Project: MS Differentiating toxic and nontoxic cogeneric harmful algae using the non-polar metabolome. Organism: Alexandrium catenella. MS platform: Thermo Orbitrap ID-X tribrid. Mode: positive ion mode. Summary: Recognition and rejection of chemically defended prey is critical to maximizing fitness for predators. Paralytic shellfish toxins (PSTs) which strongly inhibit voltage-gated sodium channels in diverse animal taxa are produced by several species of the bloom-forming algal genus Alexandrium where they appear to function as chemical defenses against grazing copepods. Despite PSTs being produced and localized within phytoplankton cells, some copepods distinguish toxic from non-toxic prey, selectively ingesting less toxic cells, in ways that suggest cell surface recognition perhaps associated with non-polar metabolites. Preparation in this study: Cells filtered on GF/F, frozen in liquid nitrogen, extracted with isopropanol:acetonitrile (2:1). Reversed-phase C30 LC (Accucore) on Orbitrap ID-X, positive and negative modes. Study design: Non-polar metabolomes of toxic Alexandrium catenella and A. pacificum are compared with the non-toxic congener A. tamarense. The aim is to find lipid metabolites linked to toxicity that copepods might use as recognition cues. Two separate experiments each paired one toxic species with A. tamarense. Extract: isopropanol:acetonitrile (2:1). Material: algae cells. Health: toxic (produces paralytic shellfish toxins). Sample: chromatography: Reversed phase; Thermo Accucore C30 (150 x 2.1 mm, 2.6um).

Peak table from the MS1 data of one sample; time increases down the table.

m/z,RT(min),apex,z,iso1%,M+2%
888.802,8.16,6.2e5,-,-,-
1903.563,8.16,4.3e5,-,-,-
1650.463,8.17,2.7e6,1,65,35
1553.348,8.17,2.5e6,1,100,87
1534.303,8.17,1.8e6,1,111,53
832.739,8.17,1.6e6,-,-,-
1090.904,8.17,1.5e6,1,64,-
742.674,8.17,1.5e6,1,49,-
833.743,8.17,1.4e6,-,-,-
1660.500,8.17,7.9e5,1,163,-
338.342,8.17,7.6e5,-,-,-
877.805,8.17,6.0e5,-,-,-
1087.873,8.17,4.7e5,-,-,-
851.710,8.18,3.0e6,1,62,-
1118.911,8.18,2.6e6,1,73,29
1508.288,8.18,1.8e6,1,120,63
1132.927,8.18,1.3e6,1,98,-
1877.553,8.18,9.9e5,1,84,-
850.767,8.18,9.0e5,-,-,-
1852.542,8.18,7.8e5,-,-,-
1144.926,8.18,7.2e5,1,84,-
1731.425,8.18,6.8e5,1,159,-
876.802,8.18,6.2e5,-,-,-
903.820,8.18,5.7e5,-,-,-
279.159,8.18,4.9e5,-,-,-
1022.817,8.18,4.2e5,-,-,-
714.643,8.18,4.2e5,-,-,-
875.710,8.19,1.3e6,-,-,-
1053.788,8.19,1.2e6,1,79,-
859.758,8.19,6.7e5,-,-,-
1655.419,8.19,6.2e5,-,-,-
707.579,8.19,6.2e5,-,-,-
1929.577,8.19,5.8e5,-,-,-
1559.306,8.19,5.6e5,-,-,-
825.694,8.20,3.1e6,1,46,-
1114.901,8.20,2.3e6,1,78,37
1202.911,8.20,1.6e6,1,75,50
787.731,8.20,6.5e5,-,-,-
478.389,8.21,3.3e6,1,31,-
492.405,8.21,1.2e6,-,-,-
1821.496,8.21,5.5e5,1,125,-
834.755,8.22,2.4e6,1,45,-
1556.365,8.22,1.1e6,1,76,-
1867.563,8.22,6.3e5,-,-,-
1611.340,8.22,5.1e5,-,-,-
1794.485,8.23,3.2e6,-,-,-
954.791,8.23,2.5e6,1,71,32
877.726,8.23,2.4e6,1,70,26
968.864,8.23,2.4e6,1,72,31
1605.380,8.23,1.7e6,1,96,65
929.836,8.23,1.1e6,-,-,-
1782.478,8.23,9.6e5,-,-,-
1757.466,8.23,9.5e5,-,-,-
983.877,8.23,9.1e5,-,-,-
901.796,8.23,7.8e5,-,-,-
973.805,8.23,7.6e5,-,-,-
1171.946,8.23,4.2e5,-,-,-
900.792,8.24,4.0e6,1,28,-
1702.494,8.24,2.6e6,1,63,34
1676.479,8.24,2.0e6,-,-,-
1783.481,8.24,1.7e6,1,65,-
1835.505,8.24,1.1e6,-,-,-
1728.506,8.25,4.1e6,1,50,23
976.833,8.25,2.2e6,-,-,-
975.813,8.25,1.9e6,-,-,-
928.833,8.25,9.7e5,-,-,-
1859.513,8.25,9.7e5,-,-,-
1088.885,8.25,7.9e5,-,-,-
900.798,8.26,2.3e6,1,48,-
173.449,8.26,2.3e6,-,-,-
1832.493,8.26,1.8e6,1,113,-
930.751,8.26,5.8e5,-,-,-
1879.569,8.26,2.5e6,1,133,-
1701.489,8.26,2.5e6,-,-,-
1004.864,8.26,1.2e6,1,50,-
173.448,8.27,2.5e6,-,-,-
979.852,8.27,2.5e6,-,-,-
623.503,8.27,1.3e6,-,-,-
649.519,8.27,1.2e6,-,-,-
910.787,8.27,9.5e5,-,-,-
650.523,8.27,9.1e5,-,-,-
914.867,8.27,7.1e5,-,-,-
995.874,8.28,3.8e6,-,-,-
577.519,8.28,2.4e6,1,53,-
551.504,8.28,1.2e6,-,-,-
930.809,8.28,9.9e5,-,-,-
603.535,8.28,5.9e5,-,-,-
1834.500,8.29,1.5e6,-,-,-
624.507,8.29,9.5e5,-,-,-
1851.241,8.29,7.0e5,-,-,-
809.742,8.29,6.2e5,-,-,-
963.812,8.30,1.9e6,1,53,-
953.836,8.30,1.5e6,-,-,-
964.833,8.30,1.4e6,-,-,-
1858.571,8.30,1.1e6,-,-,-
1756.462,8.30,6.6e5,-,-,-
894.755,8.31,1.5e6,-,-,-
552.507,8.31,7.2e5,-,-,-
978.849,8.32,3.1e6,-,-,-
1152.896,8.32,2.0e6,1,72,-
1735.519,8.32,1.6e6,1,50,81
808.739,8.32,1.3e6,-,-,-
1739.514,8.32,1.2e6,-,-,-
938.817,8.32,9.0e5,-,-,-
937.797,8.32,8.8e5,-,-,-
1734.519,8.32,7.9e5,-,-,-
1749.492,8.32,7.2e5,1,128,-
1117.920,8.32,6.4e5,-,-,-
1806.478,8.33,1.5e6,1,111,-
1858.509,8.33,1.1e6,1,86,65
1781.466,8.33,1.1e6,1,76,-
940.833,8.33,8.8e5,1,67,-
852.714,8.33,6.5e5,-,-,-
1050.849,8.34,9.2e5,1,77,34
770.706,8.34,6.0e5,-,-,-
1868.504,8.35,2.3e6,-,-,-
943.715,8.35,7.7e5,-,-,-
891.821,8.35,6.4e5,-,-,-
1884.525,8.36,7.6e5,1,103,69
1898.515,8.36,6.3e5,1,64,64
338.342,8.36,4.6e5,-,-,-
953.757,8.37,3.8e6,1,69,21
492.405,8.37,2.4e6,1,34,-
1002.848,8.37,2.0e6,1,85,-
1905.584,8.37,6.9e5,1,152,86
1940.581,8.37,6.6e5,1,97,57
1030.880,8.37,6.0e5,1,71,-
1931.600,8.37,6.0e5,1,154,-
279.159,8.37,5.8e5,-,-,-
750.559,8.37,4.7e5,-,-,-
436.342,8.37,3.9e5,-,-,-
1114.901,8.37,6.8e5,1,103,-
886.786,8.37,6.6e5,1,75,-
1068.895,8.37,6.3e5,1,62,-
1003.772,8.37,6.1e5,1,42,-
995.746,8.37,4.3e5,-,-,-
1243.967,8.37,4.0e5,-,-,-
1911.538,8.37,3.9e5,-,-,-
796.739,8.38,7.0e5,-,-,-
1883.589,8.38,6.0e5,-,-,-
413.266,8.38,5.2e5,-,-,-
764.574,8.38,4.1e5,-,-,-
955.773,8.39,1.0e6,1,67,-
1034.911,8.39,6.5e5,1,83,53
458.421,8.39,6.5e5,-,-,-
464.373,8.39,4.8e5,-,-,-
972.802,8.39,4.4e5,-,-,-
1008.895,8.40,4.3e6,1,74,25
860.770,8.40,2.2e6,1,56,-
1026.849,8.40,1.4e6,1,68,24
903.742,8.40,1.3e6,-,-,-
878.729,8.40,8.1e5,-,-,-
968.864,8.41,2.6e6,1,58,19
982.880,8.41,1.5e6,1,92,29
1020.896,8.41,1.0e6,-,-,-
1126.880,8.41,8.9e5,1,80,35
1806.556,8.41,8.6e5,-,-,-
1760.492,8.41,8.1e5,1,113,-
1779.537,8.41,7.3e5,1,122,-
1833.576,8.41,4.7e5,-,-,-
732.600,8.41,4.0e5,-,-,-
835.759,8.42,6.3e5,-,-,-
1734.476,8.42,4.8e5,1,91,-
1755.537,8.43,3.4e6,1,143,62
1703.506,8.43,2.9e6,1,108,-
1677.491,8.43,1.8e6,1,110,-
1732.532,8.43,1.1e6,-,-,-
1141.920,8.43,1.1e6,1,27,25
904.833,8.44,3.2e6,1,67,-
1729.522,8.44,2.4e6,1,142,-
877.788,8.44,9.8e5,-,-,-
1652.479,8.44,6.9e5,-,-,-
1239.047,8.44,6.6e5,-,-,-
875.781,8.45,4.0e6,-,-,-
889.797,8.45,1.5e6,1,72,-
891.821,8.45,9.3e5,-,-,-
880.797,8.45,5.1e5,-,-,-
173.448,8.46,2.0e6,-,-,-
1810.537,8.46,1.0e6,1,108,99
603.535,8.48,2.0e6,1,45,-
854.759,8.48,1.4e6,1,83,-
865.805,8.48,1.0e6,-,-,-
832.747,8.48,8.5e5,-,-,-
577.519,8.49,3.6e6,1,30,-
1024.833,8.49,2.2e6,1,58,-
843.684,8.49,5.2e5,-,-,-
1942.523,8.49,1.6e6,1,189,-
880.832,8.49,1.3e6,-,-,-
878.817,8.50,3.2e6,1,70,-
833.746,8.50,6.7e5,-,-,-
551.503,8.50,4.6e5,-,-,-
173.449,8.51,2.3e6,-,-,-
864.802,8.51,1.6e6,-,-,-
1576.447,8.51,1.3e6,-,-,-
1606.415,8.51,9.5e5,1,127,-
1114.901,8.51,8.0e5,-,-,-
1575.445,8.51,7.9e5,-,-,-
908.807,8.52,2.3e6,1,57,-
881.836,8.52,1.8e6,-,-,-
863.781,8.52,1.6e6,1,55,-
852.793,8.52,1.4e6,-,-,-
801.694,8.52,1.2e6,1,59,-
890.817,8.52,1.2e6,-,-,-
1213.031,8.52,8.6e5,1,104,-
338.342,8.52,6.2e5,-,-,-
949.805,8.52,6.1e5,-,-,-
1140.916,8.53,2.0e6,1,70,-
1281.961,8.53,1.2e6,-,-,-
575.503,8.53,1.1e6,-,-,-
1704.510,8.53,9.0e5,-,-,-
1713.490,8.53,6.8e5,-,-,-
1731.537,8.54,3.1e6,1,133,73
886.786,8.54,1.0e6,1,71,-
361.222,8.54,4.9e5,-,-,-
1710.477,8.55,1.3e6,1,144,-
930.849,8.55,1.0e6,-,-,-
931.852,8.55,9.7e5,-,-,-
927.821,8.55,6.8e5,-,-,-
998.817,8.55,6.0e5,-,-,-
1782.556,8.55,5.1e5,-,-,-
903.821,8.56,2.1e6,-,-,-
1756.541,8.56,1.2e6,1,46,-
1116.917,8.56,9.8e5,1,89,-
903.741,8.56,9.5e5,1,75,-
882.791,8.56,9.4e5,-,-,-
947.729,8.56,4.6e5,-,-,-
921.713,8.56,4.6e5,-,-,-
1043.883,8.56,4.2e5,-,-,-
968.864,8.57,2.1e6,1,55,-
982.880,8.57,1.0e6,1,90,-
1076.864,8.57,9.3e5,1,76,35
860.770,8.57,7.0e5,-,-,-
897.774,8.57,7.0e5,-,-,-
1736.492,8.57,6.8e5,1,110,-
894.755,8.57,6.7e5,-,-,-
985.899,8.57,5.9e5,-,-,-
1213.010,8.57,5.3e5,1,87,-
861.774,8.58,6.6e5,-,-,-
1887.556,8.59,4.1e5,1,80,-
728.659,8.60,1.1e6,1,43,-
1147.888,8.60,1.0e6,1,82,43
1092.917,8.60,4.9e5,1,97,-
436.342,8.60,4.1e5,-,-,-
1159.866,8.60,4.2e6,1,91,42
1181.922,8.60,7.7e5,1,55,27
1175.840,8.60,4.0e5,1,92,-
1224.989,8.61,3.8e6,1,85,43
1239.005,8.61,3.3e6,1,86,42
1133.851,8.61,2.6e6,1,87,42
1182.942,8.61,1.4e6,1,99,38
493.408,8.61,8.1e5,-,-,-
888.802,8.61,4.8e5,-,-,-
1210.974,8.61,3.9e5,-,-,-
1198.974,8.62,2.7e6,1,83,43
1212.989,8.62,2.1e6,1,92,38
1985.648,8.62,6.8e5,1,121,93
977.836,8.63,2.7e6,-,-,-
750.559,8.63,4.2e5,-,-,-
862.786,8.64,3.7e6,1,61,21
984.895,8.64,9.0e5,1,72,-
910.823,8.65,3.5e6,1,59,23
970.880,8.65,1.7e6,1,61,-
905.757,8.65,7.4e5,1,67,-
915.778,8.65,4.3e5,-,-,-
978.849,8.66,2.6e6,1,94,-
980.901,8.66,6.6e5,1,72,-
971.747,8.66,5.2e5,1,84,-
954.885,8.66,4.4e5,1,76,-
884.807,8.67,2.0e6,1,65,21
1807.569,8.67,1.7e6,1,122,78
954.829,8.67,1.1e6,1,26,-
1786.508,8.67,7.8e5,1,143,78
1006.880,8.67,7.5e5,1,80,-
1812.525,8.67,5.2e5,1,86,-
1760.494,8.67,4.0e5,1,110,-
1857.585,8.68,3.6e6,1,133,91
1781.554,8.68,3.3e6,1,111,73
1755.538,8.68,1.8e6,1,100,78
974.817,8.68,1.6e6,1,59,-
1883.601,8.68,9.6e5,1,90,89
1066.901,8.68,6.3e5,1,73,-
579.535,8.68,4.7e5,-,-,-
965.827,8.68,4.5e5,1,43,-
836.771,8.69,3.3e6,1,52,15
1836.525,8.69,1.5e6,1,99,73
966.848,8.69,8.9e5,1,71,-
1862.540,8.69,8.4e5,1,123,82
1814.532,8.69,6.0e5,-,-,-
1118.932,8.69,5.8e5,-,-,-
1078.895,8.69,4.9e5,-,-,-
945.731,8.70,9.9e5,1,54,-
1144.948,8.70,9.8e5,1,86,45
997.745,8.70,8.1e5,-,-,-
810.755,8.70,6.2e5,-,-,-
372.319,8.70,4.9e5,-,-,-
938.817,8.70,4.6e5,-,-,-
898.786,8.71,3.9e6,1,62,-
922.787,8.71,3.7e6,1,73,-
894.755,8.71,2.5e6,1,59,-
953.837,8.71,2.2e6,-,-,-
868.739,8.71,2.0e6,-,-,-
896.771,8.71,1.8e6,1,47,-
948.802,8.71,1.0e6,1,60,-
279.159,8.71,6.7e5,-,-,-
872.771,8.71,6.4e5,-,-,-
992.864,8.71,5.9e5,-,-,-
764.575,8.71,4.5e5,1,51,-
902.818,8.71,7.3e5,-,-,-
932.767,8.71,6.3e5,-,-,-
1909.616,8.72,1.8e6,1,103,90
754.729,8.72,7.3e5,1,56,-
1112.958,8.72,7.1e5,1,91,37
1119.936,8.72,5.3e5,-,-,-
1914.570,8.72,4.8e5,1,145,102
1052.864,8.72,4.7e5,1,81,-
1957.575,8.72,4.6e5,1,119,-
1034.854,8.72,4.6e5,-,-,-
1098.942,8.73,1.3e6,1,56,37
1935.631,8.73,7.0e5,1,101,-
1059.914,8.73,6.7e5,-,-,-
464.373,8.73,4.1e5,-,-,-
1987.663,8.74,1.2e6,1,166,-
1033.819,8.74,9.6e5,1,75,22
1023.778,8.75,7.7e5,1,69,-
1044.895,8.75,4.6e5,1,88,-
981.788,8.76,3.6e6,1,72,25
1060.927,8.76,3.2e6,1,76,31
458.420,8.76,9.0e5,1,25,-
1961.647,8.76,8.1e5,1,143,91
1058.911,8.76,6.6e5,-,-,-
448.327,8.76,4.4e5,-,-,-
808.776,8.76,4.2e5,-,-,-
492.405,8.77,2.7e6,-,-,-
472.436,8.77,4.3e5,-,-,-
1194.964,8.78,1.1e6,1,85,-
1173.903,8.78,6.4e5,1,64,36
1168.948,8.79,2.1e6,1,91,-
1411.203,8.79,1.3e6,1,108,46
413.266,8.79,9.3e5,1,28,-
1026.848,8.79,8.8e5,1,71,-
1068.916,8.79,7.2e5,1,94,-
1121.951,8.79,7.0e5,1,42,-
1197.982,8.79,5.1e5,1,55,-
1000.833,8.80,9.8e5,1,56,-
369.352,8.80,7.6e5,1,20,-
952.833,8.81,2.6e6,-,-,-
954.840,8.81,6.2e5,-,-,-
1578.342,8.81,4.6e5,1,107,70
907.772,8.82,2.4e6,1,61,-
1573.387,8.82,7.1e5,1,140,87
900.802,8.82,1.3e6,1,69,-
897.731,8.82,6.3e5,1,67,-
949.745,8.82,6.0e5,1,63,-
1862.619,8.82,5.2e5,-,-,-
996.895,8.82,4.5e5,-,-,-
986.911,8.83,3.1e6,1,92,28
1766.541,8.83,1.1e6,1,84,62
930.849,8.83,9.2e5,1,78,-
958.880,8.83,6.9e5,-,-,-
1786.588,8.83,6.0e5,1,115,106
908.807,8.84,2.7e6,1,77,-
918.849,8.84,1.8e6,-,-,-
917.828,8.84,1.7e6,1,59,-
929.828,8.84,1.4e6,-,-,-
173.448,8.85,1.7e6,-,-,-
890.816,8.85,6.0e5,-,-,-
1768.578,8.86,8.3e5,-,-,-
1715.573,8.86,8.2e5,-,-,-
859.772,8.86,7.9e5,-,-,-
1267.079,8.86,6.3e5,-,-,-
869.466,8.86,5.3e5,-,-,-
884.231,8.86,4.9e5,-,-,-
861.778,8.86,4.2e5,-,-,-
603.535,8.87,2.5e6,1,36,-
551.503,8.88,3.6e6,1,44,-
881.817,8.88,9.5e5,-,-,-
908.858,8.88,7.3e5,-,-,-
1851.247,8.88,6.3e5,-,-,-
843.774,8.89,4.2e5,-,-,-
1242.066,8.90,1.1e6,-,-,-
1742.563,8.90,8.0e5,-,-,-
857.886,8.90,4.1e5,-,-,-
882.791,8.91,3.4e6,1,60,-
549.488,8.91,8.7e5,-,-,-
833.761,8.91,6.0e5,-,-,-
922.786,8.92,2.1e6,-,-,-
173.449,8.92,1.9e6,-,-,-
954.849,8.92,1.2e6,1,47,-
919.852,8.92,1.0e6,-,-,-
864.802,8.92,8.4e5,-,-,-
1663.482,8.92,8.2e5,1,68,-
962.854,8.92,7.3e5,1,90,-
897.773,8.92,6.2e5,-,-,-
894.848,8.93,4.4e6,1,53,20
906.849,8.93,4.0e6,1,58,-
905.836,8.93,3.0e6,-,-,-
891.812,8.93,1.2e6,1,77,-
1241.063,8.93,9.6e5,-,-,-
1268.082,8.93,5.3e5,-,-,-
892.833,8.94,1.4e6,1,64,-
